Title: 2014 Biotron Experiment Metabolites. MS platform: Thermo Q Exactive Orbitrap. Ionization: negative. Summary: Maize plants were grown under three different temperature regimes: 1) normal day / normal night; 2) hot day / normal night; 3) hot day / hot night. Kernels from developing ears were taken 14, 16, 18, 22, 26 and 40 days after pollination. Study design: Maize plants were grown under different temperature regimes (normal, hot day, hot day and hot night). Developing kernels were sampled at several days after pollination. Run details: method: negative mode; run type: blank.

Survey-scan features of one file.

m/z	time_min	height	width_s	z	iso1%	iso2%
248.919	10.67	1.9e4	2	-	-	-
333.022	10.68	1.2e5	5	1	12	-
222.915	10.68	1.8e4	5	-	-	-
118.927	10.68	3.9e4	4	-	-	-
378.151	10.69	3.5e4	4	-	-	-
310.163	10.70	1.1e5	4	1	17	-
140.986	10.70	7.5e4	6	-	-	-
210.041	10.70	1.9e4	6	-	-	-
449.276	10.70	5.7e4	7	1	30	-
89.024	10.72	1.2e5	14	-	-	-
225.113	10.72	3.2e4	6	-	-	-
396.891	10.74	2.3e4	5	-	-	-
556.881	10.74	2.0e4	4	-	-	-
225.150	10.74	9.9e4	5	1	17	-
118.927	10.74	3.1e4	4	-	-	-
169.087	10.75	4.5e4	6	-	-	-
113.017	10.75	4.2e4	3	-	-	-
267.087	10.75	6.3e4	6	-	-	-
269.139	10.76	3.8e4	4	-	-	-
112.973	10.77	5.8e4	7	-	-	-
123.009	10.77	1.8e4	7	-	-	-
300.932	10.77	3.9e4	24	-	-	-
197.902	10.77	1.8e4	3	-	-	-
90.994	10.78	4.8e4	22	-	-	-
113.018	10.78	3.9e4	2	-	-	-
582.880	10.78	2.2e4	4	-	-	-
174.887	10.78	2.0e4	12	-	-	-
109.041	10.78	1.7e4	2	-	-	-
83.036	10.78	4.0e4	213	-	-	-
78.958	10.78	2.7e4	28	-	-	-
90.980	10.79	3.5e4	5	-	-	-
91.027	10.79	2.0e4	3	-	-	-
91.013	10.80	5.1e4	33	-	-	-
140.986	10.81	7.2e4	3	-	-	-
112.954	10.81	4.3e4	5	-	-	-
118.927	10.81	3.7e4	4	-	-	-
84.990	10.82	5.4e4	77	-	-	-
119.025	10.82	1.6e4	5	-	-	-
100.004	10.83	5.0e4	12	-	-	-
174.981	10.83	1.7e4	13	-	-	-
112.954	10.84	4.0e4	1	-	-	-
113.018	10.84	3.4e4	1	-	-	-
91.028	10.84	2.0e4	2	-	-	-
89.024	10.85	1.2e5	12	-	-	-
227.128	10.85	4.4e4	5	-	-	-
352.919	10.85	1.7e4	2	-	-	-
442.894	10.86	2.8e4	43	-	-	-
198.894	10.86	2.5e4	3	-	-	-
262.911	10.86	1.8e4	4	-	-	-
157.050	10.87	1.8e4	2	-	-	-
156.925	10.87	1.7e4	4	-	-	-
118.927	10.88	3.7e4	3	-	-	-
374.906	10.88	5.2e4	287	-	-	-
116.035	10.88	1.6e4	8	-	-	-
143.035	10.89	2.0e4	6	-	-	-
144.977	10.90	1.8e4	2	-	-	-
91.027	10.91	2.0e4	2	-	-	-
112.954	10.92	4.4e4	6	-	-	-
98.024	10.92	5.7e4	151	-	-	-
90.980	10.92	3.6e4	5	-	-	-
112.961	10.92	1.7e4	9	-	-	-
129.056	10.92	1.6e4	6	-	-	-
140.986	10.93	8.9e4	10	-	-	-
384.884	10.93	2.3e4	6	-	-	-
110.036	10.93	2.0e4	13	-	-	-
91.021	10.93	1.8e4	15	-	-	-
165.979	10.94	4.3e4	7	-	-	-
113.011	10.95	2.3e4	4	-	-	-
169.087	10.95	1.6e4	8	-	-	-
106.041	10.95	1.5e4	17	-	-	-
189.889	10.95	1.6e4	3	-	-	-
197.902	10.95	1.5e4	2	-	-	-
146.961	10.96	1.3e5	30	-	-	-
113.017	10.96	4.2e4	4	-	-	-
164.084	10.97	2.6e4	5	-	-	-
394.226	10.98	3.4e4	4	-	-	-
376.903	10.98	1.9e4	13	-	-	-
345.228	10.98	1.5e4	3	-	-	-
412.967	10.98	2.8e4	6	-	-	-
260.873	10.98	1.5e4	10	-	-	-
312.935	10.99	1.6e4	1	-	-	-
113.018	10.99	3.7e4	1	-	-	-
431.228	11.00	3.4e4	4	-	-	-
322.977	11.00	2.8e4	5	-	-	-
91.027	11.00	2.5e4	2	-	-	-
112.954	11.00	4.0e4	6	-	-	-
90.980	11.00	3.3e4	7	-	-	-
94.994	11.00	1.8e4	10	-	-	-
112.967	11.00	1.8e4	2	-	-	-
103.040	11.00	1.7e4	3	-	-	-
89.024	11.02	1.3e5	4	-	-	-
113.017	11.02	3.9e4	2	-	-	-
117.046	11.02	1.7e4	8	-	-	-
100.004	11.03	4.9e4	24	-	-	-
309.171	11.03	4.5e4	3	1	9	-
123.020	11.03	2.1e4	17	-	-	-
262.976	11.03	1.9e4	23	-	-	-
187.134	11.03	1.6e4	4	-	-	-
140.986	11.03	7.9e4	2	-	-	-
118.927	11.03	4.2e4	9	-	-	-
